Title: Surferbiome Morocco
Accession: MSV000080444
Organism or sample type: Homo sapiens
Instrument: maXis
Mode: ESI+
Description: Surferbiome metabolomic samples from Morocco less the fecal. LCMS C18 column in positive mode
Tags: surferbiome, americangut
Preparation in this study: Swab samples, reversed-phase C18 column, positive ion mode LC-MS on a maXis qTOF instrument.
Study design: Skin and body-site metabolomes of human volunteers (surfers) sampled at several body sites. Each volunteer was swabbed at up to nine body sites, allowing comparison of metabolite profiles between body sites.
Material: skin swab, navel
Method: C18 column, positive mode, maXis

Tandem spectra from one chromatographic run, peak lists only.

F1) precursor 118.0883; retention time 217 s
83.0549; 15 | 118.0891; 100

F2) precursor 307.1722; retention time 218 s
97.0652; 30 | 107.0511; 28 | 108.0586; 28 | 117.0718; 54 | 120.0434; 31 | 123.0810; 29 | 125.0693; 28 | 132.0565; 27 | 146.1097; 28 | 148.0800; 28 |
149.0976; 27 | 151.0744; 31 | 161.0999; 28 | 173.0972; 49 | 185.1464; 37 | 187.1126; 59 | 188.1063; 31 | 189.1383; 29 | 213.1289; 28 | 227.1097; 28 |
244.8571; 29 | 270.8570; 29 | 273.1321; 32 | 284.8787; 29 | 289.2821; 28 | 291.1961; 100 | 292.1683; 38 | 307.1698; 95

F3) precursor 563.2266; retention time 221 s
97.0680; 9 | 133.0878; 11 | 146.0977; 9 | 151.1135; 9 | 155.1153; 10 | 170.0865; 8 | 179.1133; 8 | 185.1058; 9 | 195.1309; 8 | 199.1302; 10 |
225.1130; 9 | 231.1385; 8 | 247.2173; 8 | 249.1130; 14 | 265.0392; 8 | 296.0954; 8 | 337.0710; 10 | 337.1072; 100 | 338.1166; 11 | 345.2123; 8 |
353.1895; 11 | 365.1311; 14 | 370.2171; 9 | 480.2321; 9 | 498.5244; 9 | 544.3214; 9 | 547.3434; 12 | 561.2637; 13

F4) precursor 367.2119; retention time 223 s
99.0447; 19 | 107.0901; 17 | 115.0802; 16 | 121.1043; 16 | 127.0775; 27 | 135.0420; 16 | 165.0941; 34 | 166.0989; 16 | 167.0363; 18 | 177.1036; 16 |
183.1047; 24 | 189.1287; 16 | 193.1204; 24 | 195.1029; 100 | 196.0943; 16 | 210.1166; 17 | 211.1407; 21 | 219.0046; 34 | 222.1526; 16 | 228.7665; 18 |
275.1466; 20 | 334.0873; 17 | 343.8549; 16 | 349.2014; 19 | 351.2155; 20 | 365.1387; 96 | 365.1971; 37 | 367.2087; 100

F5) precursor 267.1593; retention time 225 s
97.0660; 33 | 112.0782; 37 | 123.0830; 34 | 133.0328; 38 | 149.0679; 34 | 155.1103; 38 | 157.1221; 34 | 163.1130; 35 | 167.0720; 31 | 181.0874; 44 |
183.0857; 30 | 203.1134; 39 | 206.1017; 29 | 207.1046; 47 | 207.1475; 29 | 210.1336; 34 | 215.0519; 38 | 223.0984; 30 | 225.1517; 35 | 227.0377; 42 |
233.1161; 49 | 233.1859; 33 | 248.0985; 36 | 248.1683; 35 | 249.1231; 29 | 249.1514; 41 | 260.1270; 45 | 267.1617; 100

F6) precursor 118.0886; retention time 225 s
88.9493; 8 | 97.9926; 13 | 100.0776; 17 | 101.0644; 19 | 118.0884; 100

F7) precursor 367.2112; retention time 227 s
85.0265; 14 | 99.0462; 20 | 151.1109; 14 | 155.1088; 15 | 158.1077; 14 | 161.0986; 14 | 170.1084; 17 | 177.0230; 15 | 181.0510; 14 | 183.1017; 22 |
184.0983; 16 | 215.1334; 15 | 227.0678; 17 | 227.1065; 16 | 230.1421; 15 | 244.1513; 14 | 249.1515; 23 | 266.1274; 18 | 267.1564; 27 | 284.1441; 14 |
333.2320; 14 | 334.2538; 16 | 349.1987; 16 | 349.2458; 22 | 365.1408; 100 | 365.1956; 40 | 365.2295; 27 | 367.2089; 48

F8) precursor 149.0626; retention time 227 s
80.9667; 2 | 88.9568; 2 | 88.9849; 3 | 105.0357; 12 | 105.0811; 1 | 105.1372; 1 | 106.0391; 2 | 109.0683; 2 | 109.0994; 2 | 110.9426; 1 |
115.0160; 1 | 120.0259; 2 | 129.1207; 1 | 146.0663; 2 | 149.0628; 100

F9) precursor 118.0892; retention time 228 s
91.0538; 22 | 99.0442; 27 | 118.0895; 100

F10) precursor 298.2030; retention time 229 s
109.0693; 15 | 123.0788; 25 | 127.0784; 15 | 132.0488; 16 | 135.0835; 21 | 140.1139; 28 | 153.0771; 21 | 160.1213; 17 | 163.1108; 17 | 166.1638; 20 |
193.1616; 16 | 199.0847; 25 | 204.0750; 17 | 209.1091; 15 | 223.0745; 16 | 224.0823; 16 | 231.2806; 15 | 235.1388; 16 | 236.1641; 15 | 237.0939; 22 |
237.1250; 15 | 239.2503; 15 | 261.1444; 15 | 279.1408; 26 | 279.1725; 15 | 283.1849; 15 | 296.2563; 21 | 298.2033; 100

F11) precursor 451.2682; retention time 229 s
97.1013; 23 | 109.0684; 14 | 125.0989; 19 | 133.0833; 12 | 136.0735; 12 | 153.0599; 13 | 173.1332; 13 | 217.1426; 16 | 235.1297; 13 | 243.1252; 21 |
245.1437; 22 | 261.1413; 20 | 321.1815; 15 | 337.1642; 14 | 347.1948; 16 | 352.1832; 12 | 353.1622; 14 | 379.2095; 14 | 394.1996; 14 | 417.2698; 21 |
421.3098; 13 | 431.2375; 19 | 433.2523; 25 | 435.2392; 12 | 449.2162; 23 | 449.2522; 33 | 449.2970; 14 | 451.2689; 100

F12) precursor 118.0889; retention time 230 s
84.2256; 15 | 118.0902; 100

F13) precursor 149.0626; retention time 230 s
105.0362; 20 | 108.9730; 2 | 112.9787; 2 | 117.9467; 2 | 130.0486; 2 | 131.8228; 2 | 138.1480; 1 | 140.0070; 2 | 149.0627; 100

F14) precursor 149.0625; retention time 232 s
95.0575; 2 | 99.1076; 2 | 105.0357; 14 | 105.1251; 1 | 106.0381; 2 | 109.9004; 2 | 115.9454; 2 | 117.0116; 1 | 129.0057; 1 | 131.0913; 2 |
139.8448; 1 | 142.0086; 1 | 147.0532; 2 | 149.0628; 100

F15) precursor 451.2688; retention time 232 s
109.0705; 17 | 123.0788; 15 | 125.0993; 15 | 163.1109; 14 | 219.1084; 15 | 227.1278; 27 | 231.1222; 23 | 237.1948; 14 | 239.2350; 17 | 241.1481; 16 |
245.1390; 24 | 261.1346; 18 | 264.0242; 16 | 292.1573; 15 | 293.1750; 15 | 337.1571; 16 | 385.2228; 15 | 409.1909; 15 | 413.2240; 19 | 415.2576; 17 |
431.2286; 49 | 431.6712; 16 | 432.2311; 21 | 432.2827; 15 | 449.2213; 22 | 449.2552; 22 | 449.3070; 20 | 451.2697; 100

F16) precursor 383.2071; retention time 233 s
99.0479; 62 | 99.0661; 43 | 105.0844; 42 | 140.0823; 41 | 143.0695; 41 | 153.0582; 66 | 161.1002; 48 | 165.1303; 47 | 167.0748; 60 | 179.1135; 44 |
183.1013; 56 | 187.1181; 41 | 237.1236; 43 | 268.0868; 41 | 271.1025; 41 | 279.2303; 43 | 293.2134; 50 | 327.2088; 59 | 346.2364; 45 | 347.1913; 43 |
349.2005; 43 | 355.1269; 56 | 365.2003; 65 | 366.6690; 47 | 367.2378; 53 | 381.1532; 68 | 381.1933; 78 | 383.2099; 100

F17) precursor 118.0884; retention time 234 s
117.1061; 7 | 118.0696; 21 | 118.0887; 100

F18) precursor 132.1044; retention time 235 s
86.0996; 100 | 86.9732; 4 | 87.0993; 18 | 90.9515; 18 | 91.0577; 25 | 105.0742; 11 | 110.0213; 24 | 113.0653; 31 | 113.9661; 20 | 114.0652; 27 |
120.0282; 20 | 132.1039; 89

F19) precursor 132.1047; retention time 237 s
86.0996; 50 | 87.1050; 10 | 129.1345; 10 | 132.1050; 100

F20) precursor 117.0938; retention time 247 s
75.0306; 89 | 89.0619; 51 | 93.0392; 71 | 117.0955; 100

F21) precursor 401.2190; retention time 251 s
81.0385; 44 | 91.0540; 42 | 93.0700; 46 | 125.0942; 72 | 135.0853; 42 | 138.1061; 38 | 149.0634; 38 | 175.1112; 47 | 180.0726; 37 | 185.0791; 38 |
187.1563; 42 | 214.1496; 38 | 227.1331; 97 | 229.1530; 56 | 245.1417; 46 | 252.0733; 43 | 345.2314; 37 | 353.1095; 40 | 363.2046; 44 | 364.2184; 53 |
367.2510; 49 | 383.2492; 44 | 385.2558; 61 | 394.6541; 46 | 398.2519; 43 | 399.2535; 81 | 399.3044; 100 | 401.2198; 69

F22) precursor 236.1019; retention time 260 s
81.0741; 21 | 96.0601; 19 | 97.1032; 20 | 109.1140; 19 | 115.0758; 19 | 123.1184; 18 | 126.1006; 24 | 143.0931; 16 | 153.0279; 16 | 153.0943; 19 |
166.1586; 16 | 172.1041; 25 | 175.1082; 18 | 177.0575; 24 | 177.1633; 26 | 179.0548; 21 | 179.0734; 18 | 180.0696; 16 | 189.1163; 17 | 192.0774; 20 |
199.0488; 18 | 201.1605; 19 | 206.1502; 19 | 209.0551; 25 | 215.0636; 20 | 219.2200; 18 | 227.0600; 40 | 236.1014; 100

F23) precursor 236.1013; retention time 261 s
83.0876; 12 | 97.1074; 13 | 105.0355; 11 | 105.1007; 17 | 109.0747; 15 | 109.0996; 13 | 135.0789; 10 | 136.1368; 11 | 166.0281; 10 | 171.0316; 11 |
177.0233; 15 | 177.0921; 9 | 177.1291; 9 | 188.1228; 9 | 189.1154; 11 | 190.0498; 10 | 192.1437; 15 | 203.0598; 11 | 209.0543; 15 | 209.1955; 13 |
210.0531; 15 | 211.0540; 9 | 217.0741; 9 | 217.1209; 10 | 219.1378; 10 | 221.1404; 10 | 227.0598; 35 | 236.1019; 100

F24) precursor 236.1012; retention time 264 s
83.0839; 13 | 97.1088; 12 | 105.0415; 13 | 107.0887; 13 | 135.0811; 15 | 151.0549; 16 | 158.1529; 13 | 163.0778; 13 | 165.0638; 19 | 166.8871; 16 |
167.0464; 11 | 171.1079; 17 | 172.0573; 19 | 179.0389; 12 | 189.1219; 13 | 194.0883; 12 | 210.1192; 13 | 213.0453; 18 | 215.1074; 15 | 217.1835; 12 |
224.0496; 13 | 226.0116; 18 | 227.0604; 32 | 227.1097; 17 | 228.1294; 19 | 231.1023; 12 | 232.0582; 13 | 236.1011; 100

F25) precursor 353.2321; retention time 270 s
82.0743; 7 | 86.1005; 7 | 95.0886; 7 | 102.0240; 8 | 123.0886; 10 | 133.1041; 6 | 151.0771; 6 | 153.0897; 6 | 153.1290; 6 | 171.1072; 6 |
187.1047; 6 | 199.1491; 6 | 221.0697; 8 | 239.1246; 6 | 251.1211; 7 | 259.9000; 7 | 291.1774; 6 | 296.2226; 10 | 301.1592; 7 | 305.1810; 6 |
315.1918; 10 | 316.1504; 6 | 329.0852; 7 | 333.2125; 8 | 336.1945; 7 | 342.6913; 7 | 351.2159; 34 | 353.2321; 100

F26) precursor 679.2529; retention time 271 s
97.0662; 5 | 98.9218; 5 | 123.0818; 5 | 134.1082; 5 | 149.1385; 5 | 159.0945; 5 | 195.0007; 5 | 209.1612; 5 | 224.1214; 5 | 227.1300; 5 |
269.1068; 5 | 280.8340; 5 | 335.1801; 5 | 337.1079; 48 | 338.1116; 14 | 349.2048; 11 | 353.2311; 20 | 355.2531; 5 | 365.1382; 100 | 365.1930; 6 |
366.1430; 23 | 367.2200; 5 | 369.1886; 6 | 387.2074; 5 | 487.3510; 5 | 641.2986; 5 | 676.3973; 5 | 677.3834; 8

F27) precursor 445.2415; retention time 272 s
121.1065; 21 | 132.1022; 40 | 137.0996; 22 | 139.1151; 30 | 149.0627; 100 | 171.1026; 31 | 189.1159; 37 | 189.1794; 21 | 205.1699; 22 | 227.1312; 94 |
233.0822; 70 | 234.0805; 28 | 239.1303; 35 | 240.1339; 28 | 241.1453; 31 | 245.1420; 42 | 253.1398; 25 | 259.1571; 41 | 276.1990; 39 | 409.2317; 36 |
410.2356; 24 | 411.2375; 22 | 426.3477; 22 | 427.2364; 91 | 428.2355; 24 | 429.2500; 67 | 443.2466; 38 | 443.3180; 37

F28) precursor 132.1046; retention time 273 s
86.0994; 35 | 87.0752; 3 | 90.0193; 8 | 114.1267; 6 | 130.0554; 10 | 132.1045; 100

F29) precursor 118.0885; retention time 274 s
101.9857; 8 | 111.9983; 17 | 118.0886; 100

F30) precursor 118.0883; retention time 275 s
100.1116; 9 | 106.1447; 17 | 112.9957; 11 | 118.0898; 100

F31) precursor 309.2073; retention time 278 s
105.0335; 32 | 109.1017; 37 | 121.0715; 33 | 135.0842; 35 | 135.1199; 37 | 137.0988; 36 | 147.1136; 39 | 149.0632; 39 | 150.8206; 31 | 152.0682; 36 |
157.0999; 32 | 158.0831; 38 | 177.0763; 43 | 189.1136; 31 | 192.1163; 34 | 193.1241; 55 | 196.1348; 43 | 202.1262; 35 | 205.1273; 35 | 220.1514; 33 |
247.0864; 33 | 257.1910; 51 | 258.0829; 38 | 275.2077; 49 | 291.2001; 82 | 293.2087; 100 | 298.1277; 38 | 307.1991; 42

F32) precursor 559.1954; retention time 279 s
107.0888; 6 | 121.0715; 7 | 143.1100; 6 | 149.0608; 8 | 184.0737; 6 | 213.1094; 10 | 227.1309; 9 | 231.1217; 9 | 233.0851; 11 | 245.1443; 6 |
261.1511; 8 | 269.0838; 7 | 294.1528; 7 | 331.1979; 9 | 337.1073; 100 | 338.1097; 31 | 343.1697; 7 | 371.1820; 6 | 441.2014; 6 | 478.2876; 8 |
524.3671; 10 | 527.3208; 8 | 539.6989; 7 | 556.2922; 9 | 556.3427; 8 | 556.3720; 8 | 557.2783; 6 | 557.3223; 7

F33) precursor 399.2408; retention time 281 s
97.1000; 29 | 109.1022; 30 | 123.0812; 27 | 141.1290; 34 | 155.1113; 30 | 157.0552; 35 | 167.1032; 33 | 175.1225; 30 | 183.1372; 31 | 191.1423; 30 |
193.0847; 57 | 193.1200; 38 | 209.1173; 51 | 211.1360; 45 | 227.1296; 73 | 228.1328; 28 | 251.1369; 27 | 300.2734; 31 | 301.1490; 29 | 325.2346; 28 |
327.1302; 30 | 337.1145; 40 | 371.6765; 29 | 379.2677; 51 | 382.2782; 34 | 388.6630; 35 | 397.2252; 37 | 399.2397; 100

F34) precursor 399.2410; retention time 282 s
99.0484; 18 | 118.0893; 19 | 119.0916; 19 | 135.0802; 19 | 137.0607; 17 | 155.1078; 29 | 156.0652; 17 | 164.1179; 16 | 169.0256; 16 | 169.0954; 20 |
189.0894; 21 | 198.1220; 20 | 210.1196; 18 | 211.0715; 20 | 211.1386; 18 | 221.1229; 18 | 227.1316; 36 | 233.0771; 16 | 234.0827; 18 | 245.1979; 18 |
250.8062; 17 | 263.1866; 19 | 283.1238; 20 | 347.1695; 16 | 355.1931; 29 | 397.1753; 16 | 397.2272; 24 | 399.2386; 100

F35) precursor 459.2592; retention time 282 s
107.0642; 33 | 107.0878; 35 | 118.0858; 45 | 125.0998; 30 | 151.1129; 43 | 155.0908; 31 | 196.1043; 30 | 207.1451; 31 | 217.1522; 45 | 227.1317; 42 |
228.1387; 32 | 235.1544; 30 | 253.1471; 100 | 261.1166; 39 | 271.1548; 83 | 281.1938; 48 | 290.2118; 60 | 293.1719; 31 | 333.2923; 31 | 359.1866; 41 |
369.1642; 34 | 423.2394; 56 | 425.2556; 33 | 439.2411; 48 | 439.2723; 44 | 441.2515; 68 | 442.2592; 31 | 459.2547; 39

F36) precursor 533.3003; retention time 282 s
109.1064; 51 | 157.0676; 52 | 163.0797; 66 | 166.0872; 52 | 175.1115; 51 | 197.1049; 58 | 199.1334; 51 | 201.0877; 51 | 255.1439; 51 | 256.2182; 56 |
257.0748; 70 | 287.1180; 72 | 291.2163; 54 | 304.2233; 75 | 352.1950; 57 | 359.2205; 52 | 364.1387; 60 | 365.1750; 60 | 419.2387; 100 | 457.2575; 54 |
495.3395; 52 | 499.3423; 52 | 501.3000; 53 | 507.4011; 55 | 514.2957; 67 | 515.2850; 93 | 530.3730; 61 | 531.2488; 63

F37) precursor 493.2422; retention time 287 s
83.0494; 5 | 139.0840; 4 | 155.0732; 7 | 163.1158; 5 | 191.1063; 5 | 202.0919; 4 | 227.1344; 5 | 233.0827; 5 | 233.1608; 4 | 250.1124; 4 |
269.1376; 9 | 285.1536; 5 | 305.1417; 6 | 319.6548; 5 | 380.1328; 4 | 413.2657; 4 | 429.2045; 5 | 430.5109; 5 | 456.2581; 7 | 457.3169; 5 |
473.3351; 5 | 475.2825; 5 | 475.3395; 8 | 477.1789; 4 | 477.3325; 6 | 491.2631; 8 | 491.3013; 9 | 493.2410; 100

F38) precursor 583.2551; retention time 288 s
125.1003; 6 | 131.0888; 5 | 143.0877; 5 | 143.1097; 6 | 154.1290; 5 | 157.1121; 5 | 197.1519; 5 | 213.1294; 5 | 219.0346; 5 | 237.0721; 5 |
241.1417; 6 | 261.1828; 6 | 264.0691; 6 | 267.1594; 10 | 269.1320; 7 | 299.1552; 6 | 336.2325; 5 | 337.1050; 100 | 338.1072; 25 | 339.1101; 7 |
365.1312; 7 | 375.1403; 6 | 392.2127; 6 | 423.2379; 6 | 550.4088; 5 | 565.3217; 6 | 580.3372; 6 | 581.3283; 8

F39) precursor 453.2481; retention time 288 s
109.0787; 18 | 129.0919; 20 | 139.0793; 21 | 143.1049; 18 | 161.0760; 21 | 166.0970; 19 | 167.1105; 19 | 203.1445; 20 | 211.1519; 18 | 227.1230; 22 |
235.0168; 20 | 237.1211; 22 | 259.1756; 20 | 269.1942; 25 | 271.2168; 19 | 274.1282; 24 | 280.1655; 19 | 303.1739; 19 | 331.2733; 20 | 337.1092; 27 |
352.1793; 18 | 377.2377; 20 | 410.2969; 21 | 419.3453; 18 | 433.2605; 24 | 435.2531; 28 | 451.2628; 52 | 453.2478; 100

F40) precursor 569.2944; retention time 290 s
97.0641; 6 | 125.1026; 8 | 151.0793; 6 | 175.1451; 5 | 181.0981; 6 | 181.1275; 6 | 213.1149; 11 | 218.1207; 7 | 227.1306; 7 | 234.0853; 5 |
251.1269; 7 | 253.1358; 6 | 283.1801; 6 | 309.2184; 6 | 321.1672; 8 | 337.1093; 8 | 338.1043; 7 | 375.1751; 6 | 381.1886; 7 | 383.2088; 6 |
395.2048; 6 | 395.3290; 6 | 414.1998; 6 | 532.4036; 5 | 549.3306; 6 | 566.3647; 6 | 567.3243; 22 | 569.2929; 100

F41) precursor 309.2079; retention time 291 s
99.0483; 42 | 99.0859; 49 | 109.0705; 37 | 125.0986; 41 | 135.0836; 50 | 137.0591; 35 | 145.1024; 36 | 149.1051; 41 | 159.1194; 42 | 165.0914; 47 |
179.0826; 40 | 183.0832; 37 | 199.0827; 43 | 215.1091; 53 | 235.0750; 46 | 237.1153; 42 | 245.1909; 64 | 247.2082; 35 | 254.1540; 38 | 255.0918; 36 |
261.1896; 51 | 273.1929; 41 | 275.1715; 38 | 289.1830; 52 | 291.1966; 86 | 292.2058; 47 | 293.2108; 72 | 309.2037; 100

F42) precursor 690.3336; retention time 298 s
143.0847; 28 | 155.0930; 24 | 167.0953; 29 | 171.1016; 33 | 181.1114; 20 | 187.1117; 29 | 193.1091; 21 | 211.1497; 32 | 241.1646; 21 | 252.1264; 20 |
253.1593; 72 | 254.1658; 45 | 313.1869; 36 | 314.1853; 22 | 331.1967; 20 | 333.2101; 30 | 334.1087; 20 | 337.2334; 25 | 365.1398; 28 | 368.1889; 28 |
369.1622; 23 | 377.2326; 23 | 393.1897; 32 | 409.2508; 21 | 533.5142; 20 | 613.2864; 100 | 614.2903; 24 | 673.3407; 23

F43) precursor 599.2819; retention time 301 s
80.8739; 21 | 117.1107; 22 | 125.0962; 26 | 162.1326; 21 | 170.1128; 20 | 172.1437; 20 | 227.1311; 42 | 233.1828; 33 | 261.1528; 25 | 279.2365; 26 |
284.1549; 35 | 301.1006; 27 | 314.2448; 22 | 409.2199; 27 | 415.2411; 23 | 426.3441; 21 | 463.2345; 24 | 536.2139; 22 | 565.3731; 22 | 579.3074; 30 |
581.2905; 32 | 582.3546; 23 | 596.3450; 32 | 597.2910; 78 | 597.3089; 35 | 597.3210; 37 | 597.3626; 38 | 599.2825; 100

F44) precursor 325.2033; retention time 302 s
85.0304; 51 | 99.0820; 50 | 105.0702; 46 | 137.1314; 48 | 142.0585; 49 | 149.1015; 100 | 149.1337; 49 | 151.0789; 54 | 160.0788; 47 | 167.1057; 49 |
191.0735; 59 | 193.1244; 89 | 203.1308; 46 | 206.1592; 44 | 210.1253; 48 | 218.1269; 44 | 223.0958; 45 | 261.1898; 76 | 271.1832; 47 | 289.1774; 89 |
291.2768; 53 | 293.0868; 46 | 304.1886; 44 | 306.2112; 44 | 307.1938; 67 | 309.2043; 63 | 323.2158; 66 | 325.2066; 44

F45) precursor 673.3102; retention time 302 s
119.0894; 45 | 125.0982; 41 | 133.0858; 59 | 149.0613; 60 | 150.1550; 41 | 159.1162; 44 | 163.0775; 99 | 166.1410; 47 | 168.1145; 63 | 194.1107; 49 |
195.1175; 48 | 227.1279; 100 | 362.2105; 61 | 365.1368; 47 | 369.1884; 52 | 373.2066; 42 | 394.2080; 53 | 407.3116; 44 | 449.2970; 59 | 453.2802; 63 |
553.2580; 61 | 614.2908; 43 | 637.3325; 64 | 657.3491; 45 | 664.3987; 48 | 670.2845; 60 | 671.2957; 48 | 671.3664; 52

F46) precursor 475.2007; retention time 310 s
105.0350; 22 | 116.1145; 10 | 121.0673; 10 | 122.1038; 10 | 137.0963; 9 | 149.0269; 33 | 149.0619; 27 | 150.0671; 10 | 161.0344; 14 | 163.0787; 100 |
187.0284; 9 | 194.0967; 10 | 223.1355; 10 | 226.1171; 10 | 240.0874; 11 | 253.1472; 15 | 257.1044; 12 | 261.1895; 11 | 262.1155; 13 | 271.1615; 12 |
271.2007; 9 | 275.1729; 11 | 277.2177; 13 | 349.2128; 9 | 415.1896; 17 | 456.3251; 10 | 457.3335; 13 | 473.2523; 15

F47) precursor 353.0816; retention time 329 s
93.0718; 12 | 107.0888; 11 | 118.0849; 14 | 145.0187; 11 | 147.0846; 13 | 150.1062; 13 | 170.1256; 11 | 173.1072; 10 | 175.1190; 13 | 179.0019; 10 |
191.1449; 13 | 209.1189; 10 | 209.1534; 11 | 217.1474; 12 | 227.1310; 13 | 253.1442; 13 | 256.1322; 10 | 291.1929; 14 | 301.0349; 10 | 301.2660; 10 |
302.1154; 12 | 331.1915; 10 | 334.1847; 10 | 335.1164; 13 | 335.2930; 20 | 351.2170; 11 | 351.2814; 10 | 353.0798; 100

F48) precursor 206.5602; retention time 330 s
95.0924; 12 | 105.0365; 100 | 105.0600; 8 | 106.0388; 17 | 111.0839; 15 | 129.0623; 12 | 133.1040; 8 | 136.9917; 10 | 141.0982; 13 | 160.9937; 41 |
166.1204; 10 | 178.1174; 13 | 179.0040; 21 | 180.0109; 8 | 182.9789; 13 | 186.0294; 13 | 186.0701; 11 | 187.1243; 14 | 188.1529; 9 | 195.0523; 62 |
196.2183; 12 | 196.9764; 9 | 197.0149; 30 | 198.0187; 12 | 200.9833; 10 | 201.0086; 20 | 203.0061; 12 | 204.0552; 16

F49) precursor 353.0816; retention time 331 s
75.1081; 11 | 86.0600; 9 | 94.0795; 10 | 102.0541; 13 | 105.0722; 11 | 112.0911; 10 | 115.1144; 11 | 123.0767; 9 | 133.0858; 10 | 149.0973; 12 |
151.0698; 10 | 151.1162; 9 | 175.1007; 9 | 184.0798; 13 | 218.1504; 11 | 245.2464; 9 | 248.1750; 10 | 251.2061; 12 | 279.2318; 11 | 291.2351; 16 |
293.1719; 10 | 294.2382; 10 | 319.2325; 12 | 323.1265; 10 | 331.2011; 13 | 338.2715; 13 | 344.1279; 11 | 353.0815; 100

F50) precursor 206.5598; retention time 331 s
75.0892; 10 | 85.0652; 9 | 97.0741; 14 | 105.0355; 100 | 105.1171; 6 | 106.0386; 11 | 147.9853; 8 | 150.1209; 14 | 160.9933; 35 | 164.0441; 12 |
164.0797; 18 | 164.9747; 8 | 166.0001; 15 | 179.0056; 36 | 186.0457; 11 | 193.9806; 10 | 194.9896; 9 | 195.0510; 45 | 196.1344; 14 | 197.0124; 49 |
200.9946; 9 | 204.0619; 41 | 204.9765; 14 | 205.0562; 16

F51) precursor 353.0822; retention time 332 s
97.0683; 19 | 101.0627; 23 | 107.0499; 18 | 107.0910; 17 | 125.1030; 19 | 131.0892; 17 | 143.0746; 16 | 169.1085; 18 | 172.1386; 18 | 176.1124; 16 |
187.1457; 21 | 193.1567; 18 | 195.1854; 17 | 206.1909; 19 | 207.1082; 20 | 209.1097; 18 | 263.2309; 39 | 267.0469; 20 | 279.2294; 18 | 284.2591; 20 |
299.2344; 23 | 313.1869; 21 | 317.2212; 26 | 337.2330; 18 | 338.2793; 18 | 341.1407; 20 | 351.2139; 34 | 353.0813; 100
